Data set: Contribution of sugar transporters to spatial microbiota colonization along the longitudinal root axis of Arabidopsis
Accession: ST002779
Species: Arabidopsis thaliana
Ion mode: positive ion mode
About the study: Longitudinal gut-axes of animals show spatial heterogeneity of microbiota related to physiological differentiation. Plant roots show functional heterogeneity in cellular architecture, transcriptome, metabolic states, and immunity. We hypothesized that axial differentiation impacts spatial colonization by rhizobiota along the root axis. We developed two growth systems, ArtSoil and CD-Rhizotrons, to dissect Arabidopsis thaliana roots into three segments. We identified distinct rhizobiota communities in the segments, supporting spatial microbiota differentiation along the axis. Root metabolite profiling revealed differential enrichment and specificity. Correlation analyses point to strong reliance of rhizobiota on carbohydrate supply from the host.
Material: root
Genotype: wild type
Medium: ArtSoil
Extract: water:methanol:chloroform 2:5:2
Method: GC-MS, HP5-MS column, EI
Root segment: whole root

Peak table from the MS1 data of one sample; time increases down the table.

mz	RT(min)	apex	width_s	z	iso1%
205.108	9.16	2.2e4	1	1	19
149.055	9.16	2.1e4	2	-	-
133.048	9.16	1.9e4	2	-	-
117.037	9.16	1.7e4	1	1	10
307.122	9.16	1.7e4	1	1	25
133.015	9.16	1.6e4	2	-	-
131.036	9.16	1.2e4	2	-	-
101.042	9.16	6.3e3	1	-	-
175.061	9.16	4.4e3	1	-	-
221.086	9.16	4.0e3	1	-	-
341.019	9.18	8.3e3	1	1	33
429.090	9.18	3.8e3	1	1	45
184.041	9.19	1.6e4	1	1	11
285.108	9.19	6.6e3	1	1	24
174.113	9.19	3.4e3	1	-	-
134.044	9.20	1.1e4	2	1	12
255.099	9.22	1.0e4	1	-	-
256.105	9.22	8.1e3	1	-	-
241.084	9.23	1.6e4	1	1	21
99.027	9.23	1.0e4	2	-	-
143.053	9.25	1.2e4	1	1	12
217.074	9.25	6.4e3	1	1	27
133.015	9.25	5.4e3	2	-	-
133.046	9.25	3.8e3	2	-	-
155.016	9.25	3.4e3	1	-	-
83.032	9.25	4.2e3	2	-	-
341.019	9.26	3.7e3	2	-	-
281.053	9.32	1.1e4	2	-	-
267.001	9.33	1.2e4	2	1	26
222.086	9.33	5.3e3	1	-	-
223.083	9.33	3.6e3	1	-	-
221.085	9.33	2.6e4	1	-	-
281.052	9.33	1.2e4	1	1	26
443.143	9.33	1.1e4	1	1	47
355.072	9.33	1.1e4	1	1	37
217.109	9.33	4.4e3	1	1	22
129.037	9.38	2.5e4	2	-	-
131.051	9.38	1.8e4	1	-	-
81.070	9.38	1.0e4	1	-	-
74.048	9.38	6.8e3	2	-	-
132.058	9.38	5.8e3	2	-	-
61.011	9.38	5.3e3	2	-	-
109.102	9.38	2.4e4	1	-	-
129.127	9.38	2.2e4	1	1	10
111.117	9.38	2.0e4	1	1	13
72.056	9.38	1.9e4	1	-	-
71.049	9.38	1.0e4	1	-	-
67.054	9.38	8.7e3	2	-	-
83.085	9.38	8.7e3	1	-	-
95.085	9.38	7.8e3	2	-	-
110.108	9.38	5.2e3	1	-	-
84.092	9.38	5.0e3	1	-	-
85.060	9.38	3.9e3	1	-	-
82.077	9.38	3.5e3	1	-	-
71.084	9.38	6.1e3	2	-	-
113.096	9.38	5.8e3	1	-	-
85.100	9.38	3.9e3	2	-	-
241.084	9.42	9.6e3	1	1	21
343.022	9.42	4.2e3	1	-	-
207.034	9.42	1.1e4	2	-	-
118.048	9.47	3.5e3	2	-	-
306.139	9.48	2.8e4	1	1	29
189.089	9.48	2.7e4	1	-	-
149.056	9.48	2.2e4	2	-	-
216.088	9.48	2.1e4	1	1	23
132.083	9.48	1.8e4	2	-	-
131.035	9.48	1.7e4	2	-	-
117.042	9.48	1.5e4	1	-	-
114.074	9.48	1.3e4	1	-	-
190.089	9.48	1.2e4	1	-	-
132.032	9.48	1.1e4	1	-	-
100.021	9.48	1.0e4	1	-	-
163.098	9.48	9.4e3	1	1	17
130.043	9.48	9.3e3	1	-	-
207.123	9.48	6.8e3	2	-	-
86.042	9.48	6.5e3	1	-	-
103.019	9.48	6.0e3	1	-	-
144.050	9.48	5.9e3	2	-	-
103.055	9.48	5.0e3	2	-	-
72.038	9.48	5.0e3	2	-	-
88.058	9.48	4.8e3	2	-	-
115.076	9.48	4.4e3	1	-	-
146.076	9.48	4.2e3	2	-	-
203.102	9.48	4.1e3	1	-	-
174.066	9.48	4.1e3	2	-	-
89.042	9.48	3.9e3	2	-	-
191.088	9.48	3.8e3	1	-	-
221.095	9.48	6.7e3	2	-	-
61.012	9.48	5.4e3	2	-	-
115.004	9.48	3.9e3	1	-	-
150.052	9.48	3.5e3	1	-	-
156.121	9.52	3.1e4	1	1	14
281.053	9.52	3.9e3	2	-	-
221.085	9.52	7.4e3	1	1	27
281.050	9.52	3.7e3	2	-	-
141.085	9.59	2.6e4	2	1	13
240.089	9.68	3.5e3	1	-	-
221.085	9.69	1.6e4	2	1	24
281.053	9.69	7.6e3	2	1	30
143.089	9.69	6.1e3	1	-	-
267.001	9.69	5.1e3	2	-	-
234.113	9.69	5.1e3	2	-	-
355.071	9.69	5.0e3	2	1	35
443.143	9.69	4.2e3	2	1	47
233.140	9.69	4.0e3	1	-	-
117.073	9.69	1.5e4	1	1	14
306.151	9.69	1.2e4	1	1	33
116.064	9.69	4.6e3	1	-	-
128.090	9.77	2.6e4	1	-	-
100.058	9.77	2.1e4	1	-	-
129.064	9.77	1.8e4	1	-	-
293.155	9.77	1.7e4	1	-	-
130.068	9.77	1.5e4	2	-	-
221.109	9.77	1.4e4	1	-	-
203.090	9.77	1.3e4	1	-	-
86.042	9.77	1.3e4	1	-	-
320.155	9.77	1.1e4	1	1	29
132.036	9.77	1.1e4	1	-	-
133.043	9.77	9.9e3	2	-	-
294.157	9.77	5.9e3	2	1	19
230.104	9.77	5.4e3	1	-	-
204.094	9.77	5.3e3	1	-	-
114.073	9.77	5.1e3	2	-	-
159.089	9.77	4.5e3	1	-	-
191.094	9.77	3.4e3	1	1	19
202.109	9.78	1.8e4	1	-	-
131.045	9.78	1.4e4	2	-	-
146.094	9.78	3.5e3	2	-	-
71.086	9.78	1.6e4	1	1	8
85.101	9.78	1.0e4	1	-	-
69.070	9.78	3.9e3	2	-	-
142.105	9.81	5.8e3	1	-	-
174.096	9.82	4.6e3	1	-	-
158.080	9.86	6.6e3	2	-	-
157.105	9.87	9.7e3	2	-	-
261.098	9.87	7.8e3	1	1	22
129.037	9.87	4.1e3	2	-	-
233.103	9.87	3.7e3	2	1	20
355.072	9.87	2.4e4	1	1	34
149.055	9.87	1.9e4	2	-	-
129.072	9.87	6.0e3	1	-	-
155.089	9.87	4.3e3	1	-	-
267.001	9.87	2.8e4	1	1	27
443.144	9.87	1.4e4	1	1	47
207.035	9.87	4.9e3	3	1	24
339.041	9.87	3.9e3	1	1	27
154.105	9.94	3.8e3	2	-	-
229.084	10.02	4.0e3	2	-	-
103.057	10.02	7.9e3	1	-	-
219.123	10.02	4.0e3	1	-	-
117.072	10.04	4.6e3	2	-	-
236.108	10.05	9.9e3	1	1	19
134.044	10.05	5.1e3	2	1	18
293.131	10.05	4.2e3	2	1	20
235.101	10.05	1.0e4	2	-	-
373.092	10.07	2.0e4	2	1	33
299.073	10.08	3.5e3	2	1	27
61.011	10.09	5.2e3	2	1	10
130.033	10.09	3.6e4	1	-	-
116.089	10.09	2.8e4	2	-	-
117.037	10.09	1.5e4	2	-	-
245.068	10.09	1.2e4	2	1	21
74.047	10.09	1.2e4	2	-	-
131.036	10.09	8.5e3	3	-	-
234.099	10.09	8.2e3	2	-	-
100.058	10.09	5.9e3	2	-	-
144.049	10.09	4.6e3	1	-	-
70.028	10.09	3.5e3	2	-	-
159.071	10.09	3.5e3	2	-	-
211.003	10.14	5.3e3	2	1	14
228.067	10.14	1.2e4	2	1	12
217.108	10.14	4.0e3	2	-	-
248.133	10.16	8.0e3	1	-	-
174.114	10.16	5.6e3	2	-	-
69.031	10.26	4.5e3	1	-	-
218.139	10.27	4.7e3	1	-	-
257.104	10.30	4.2e3	2	-	-
243.088	10.33	2.2e4	2	1	23
129.038	10.39	4.8e3	1	-	-
117.037	10.39	1.3e4	2	-	-
229.163	10.39	9.7e3	1	1	20
131.038	10.39	4.4e3	8	-	-
218.138	10.41	3.7e3	2	1	27
252.064	10.46	4.5e3	2	-	-
255.088	10.59	1.4e4	2	1	24
71.073	10.60	1.5e4	1	-	-
72.081	10.60	1.1e4	2	-	-
139.069	10.65	1.1e4	2	1	14
229.119	10.65	5.0e3	2	1	21
74.047	10.65	4.8e3	2	-	-
179.064	10.66	8.8e3	2	1	19
211.002	10.66	7.3e3	1	1	20
100.022	10.70	5.7e3	2	-	-
199.115	10.75	4.4e3	2	-	-
301.129	10.75	3.9e3	2	-	-
110.073	10.75	3.5e3	2	-	-
382.976	10.77	1.3e4	1	1	42
324.989	10.77	1.0e4	2	1	36
384.985	10.77	6.8e3	1	1	35
329.965	10.77	5.1e3	2	1	32
265.020	10.77	5.1e3	2	1	27
248.990	10.77	4.7e3	1	-	-
271.083	10.77	3.8e3	2	-	-
299.065	10.77	3.7e3	2	-	-
399.008	10.77	2.7e4	2	1	41
98.060	10.77	5.2e3	2	-	-
70.067	10.77	5.7e3	2	-	-
71.085	10.78	5.9e3	2	-	-
85.101	10.78	3.4e3	2	-	-
105.069	10.79	4.7e3	2	-	-
207.083	10.79	2.1e4	1	1	16
163.095	10.79	1.8e4	2	1	16
135.013	10.79	1.2e4	2	-	-
135.046	10.79	8.6e3	2	-	-
119.033	10.79	6.2e3	2	-	-
205.055	10.79	5.2e3	2	-	-
248.064	10.79	3.7e3	2	-	-
192.093	10.80	3.3e4	2	-	-
305.143	10.80	2.5e4	2	-	-
150.053	10.80	2.5e4	2	-	-
151.035	10.80	2.2e4	2	-	-
72.039	10.80	2.2e4	2	-	-
177.049	10.80	2.1e4	2	-	-
134.014	10.80	2.0e4	2	-	-
134.046	10.80	1.6e4	2	-	-
117.030	10.80	1.5e4	2	1	14
203.056	10.80	1.4e4	2	-	-
129.038	10.80	1.4e4	2	-	-
193.090	10.80	1.3e4	2	-	-
61.012	10.80	1.3e4	2	1	8
116.064	10.80	1.2e4	2	-	-
76.028	10.80	1.2e4	2	-	-
115.004	10.80	1.1e4	2	-	-
260.090	10.80	1.1e4	2	1	25
207.034	10.80	9.4e3	4	-	-
118.999	10.80	6.7e3	2	1	16
103.033	10.80	6.5e3	1	-	-
91.057	10.80	6.0e3	2	1	12
99.023	10.80	6.0e3	2	-	-
350.141	10.80	5.9e3	2	1	32
291.117	10.80	5.4e3	2	-	-
105.018	10.80	4.2e3	2	1	16
145.046	10.80	4.2e3	2	-	-
60.032	10.80	3.9e3	2	-	-
178.048	10.80	3.5e3	1	-	-
155.050	10.80	3.4e3	2	-	-
173.041	10.80	5.7e3	2	1	17
70.023	10.80	5.7e3	2	-	-
204.092	10.80	5.2e3	1	-	-
71.029	10.80	4.7e3	2	-	-
236.103	10.80	4.7e3	2	-	-
85.046	10.80	4.0e3	2	-	-
84.044	10.81	1.7e4	2	-	-
97.101	10.85	3.4e3	3	-	-
141.066	10.86	8.4e3	2	1	13
200.128	10.89	7.7e3	2	-	-
128.087	10.89	6.7e3	2	-	-
86.042	10.89	1.0e4	3	1	13
100.057	10.90	1.6e4	2	-	-
101.048	10.90	3.8e3	1	-	-
243.098	10.90	1.0e4	1	1	22
115.080	10.90	7.0e3	1	-	-
116.064	10.90	6.5e3	2	-	-
128.053	10.90	6.2e3	1	-	-
111.044	10.90	1.9e4	1	-	-
83.050	10.90	1.2e4	1	-	-
117.071	10.90	1.0e4	1	-	-
117.037	10.90	6.9e3	1	-	-
131.040	10.90	5.0e3	3	-	-
141.073	10.91	1.8e4	2	1	18
185.064	10.91	9.3e3	1	-	-
172.092	10.91	8.4e3	2	1	17
159.084	10.91	4.3e3	1	-	-
61.012	10.91	3.7e3	2	-	-
157.069	10.91	3.6e3	1	-	-
217.107	10.91	3.5e3	2	-	-
227.140	10.92	5.3e3	2	1	25
221.084	10.94	5.0e3	2	1	27
109.101	10.98	4.4e3	2	-	-
159.084	10.98	3.6e4	2	1	16
155.107	10.98	2.9e4	2	1	12
143.054	10.98	2.5e4	2	1	14
83.085	10.98	2.4e4	2	1	9
127.111	10.98	1.0e4	2	1	16
69.032	10.98	1.0e4	2	1	12
245.157	10.98	9.3e3	2	1	22
117.037	10.98	9.1e3	2	1	13
69.069	10.98	8.5e3	2	-	-
139.111	10.98	8.3e3	2	-	-
216.153	10.98	6.9e3	1	-	-
231.142	10.98	4.0e3	1	-	-
97.101	10.98	2.2e4	2	1	9
215.146	10.98	7.7e3	2	-	-
111.116	10.98	5.7e3	2	-	-
213.131	10.98	5.4e3	2	1	22
125.096	10.98	3.8e3	2	-	-
129.039	10.99	5.1e3	2	-	-
191.092	11.01	1.3e4	2	1	20
174.113	11.02	6.4e3	1	-	-
268.085	11.02	3.4e3	1	-	-
267.087	11.02	7.6e3	1	-	-
217.108	11.05	8.2e3	2	1	22
341.018	11.05	3.7e3	3	-	-
221.085	11.06	6.2e3	2	-	-
176.092	11.10	1.0e4	2	-	-
128.089	11.10	8.5e3	2	-	-
217.073	11.10	3.4e4	1	-	-
348.163	11.10	4.0e3	2	-	-
307.138	11.11	7.4e3	2	-	-
306.139	11.12	2.7e4	1	1	29
163.097	11.12	2.4e4	2	1	18
216.088	11.12	2.3e4	1	-	-
130.035	11.12	1.6e4	1	-	-
160.079	11.12	1.6e4	2	1	19
189.129	11.12	1.3e4	2	-	-
292.123	11.12	1.3e4	1	1	27
334.133	11.12	1.3e4	1	1	33
204.094	11.12	1.0e4	1	-	-
142.067	11.12	1.0e4	1	-	-
349.157	11.12	9.9e3	2	1	31
235.118	11.12	8.3e3	2	-	-
190.122	11.12	7.6e3	1	-	-
244.083	11.12	6.7e3	1	-	-
221.089	11.12	5.4e3	2	-	-
205.104	11.12	5.0e3	1	-	-
117.036	11.12	3.0e4	2	1	10
131.036	11.12	2.4e4	2	-	-
70.028	11.12	1.3e4	2	-	-
174.078	11.12	1.1e4	1	-	-
132.033	11.12	1.1e4	2	-	-
72.039	11.12	1.0e4	3	-	-
245.072	11.12	8.0e3	2	-	-
116.088	11.12	7.7e3	2	-	-
172.095	11.12	7.6e3	1	-	-
134.043	11.12	4.6e3	2	-	-
115.004	11.12	4.2e3	2	-	-
119.026	11.12	3.9e3	1	-	-
150.053	11.12	6.2e3	2	-	-
151.044	11.12	3.6e3	2	-	-
98.043	11.12	3.5e3	3	-	-
214.072	11.13	1.8e4	2	1	22
121.537	11.13	1.0e4	2	-	-
154.069	11.13	8.0e3	2	-	-
66.023	11.13	7.1e3	2	-	-
107.540	11.13	5.4e3	1	-	-
155.076	11.13	4.8e3	2	-	-
114.039	11.13	4.3e3	2	-	-
228.122	11.13	4.0e3	2	-	-
273.122	11.13	3.7e3	2	-	-
140.053	11.13	2.3e4	3	-	-
112.058	11.13	9.1e3	2	-	-
93.542	11.13	4.8e3	2	-	-
141.058	11.13	4.7e3	3	-	-
237.116	11.14	6.1e3	2	-	-
283.153	11.14	3.7e3	2	-	-
67.051	11.14	3.7e3	3	-	-
96.081	11.15	2.4e4	2	-	-
61.011	11.15	2.1e4	3	1	10
82.065	11.15	6.9e3	2	-	-
94.065	11.15	5.8e3	2	-	-
110.096	11.15	3.9e3	2	-	-
97.088	11.15	3.9e3	2	-	-
139.085	11.15	3.6e3	2	-	-
159.068	11.16	8.0e3	1	-	-
160.074	11.16	5.0e3	1	-	-
145.091	11.16	4.1e3	2	-	-
116.047	11.16	3.6e3	2	-	-
276.110	11.16	2.4e4	2	1	20
186.059	11.16	2.3e4	2	1	15
173.087	11.16	8.1e3	2	-	-
248.115	11.16	8.1e3	2	-	-
201.082	11.16	6.1e3	1	-	-
129.071	11.16	5.7e3	1	-	-
232.120	11.19	6.6e3	2	1	27
86.042	11.20	2.6e4	2	-	-
216.088	11.20	2.0e4	2	1	24
100.058	11.20	1.4e4	2	-	-
246.135	11.20	1.3e4	2	-	-
142.069	11.20	1.2e4	2	-	-
143.055	11.20	1.1e4	2	-	-
131.040	11.20	9.0e3	4	-	-
172.098	11.20	8.5e3	2	-	-
130.055	11.20	8.3e3	2	-	-
133.046	11.20	8.2e3	2	-	-
214.104	11.20	3.9e3	1	-	-
146.081	11.20	3.8e3	2	-	-
117.049	11.20	3.7e3	2	-	-
221.087	11.21	4.7e3	2	-	-
157.071	11.25	9.1e3	1	-	-
111.117	11.25	4.0e3	2	1	11
127.112	11.25	3.9e3	2	-	-
231.142	11.25	3.6e3	2	-	-
155.106	11.26	1.3e4	2	-	-
173.099	11.26	1.2e4	2	-	-
117.038	11.26	9.6e3	2	1	11
83.050	11.26	6.5e3	2	-	-
109.101	11.26	6.0e3	2	-	-
143.054	11.26	5.0e3	2	-	-
69.069	11.26	4.9e3	2	-	-
159.083	11.26	4.8e3	2	-	-
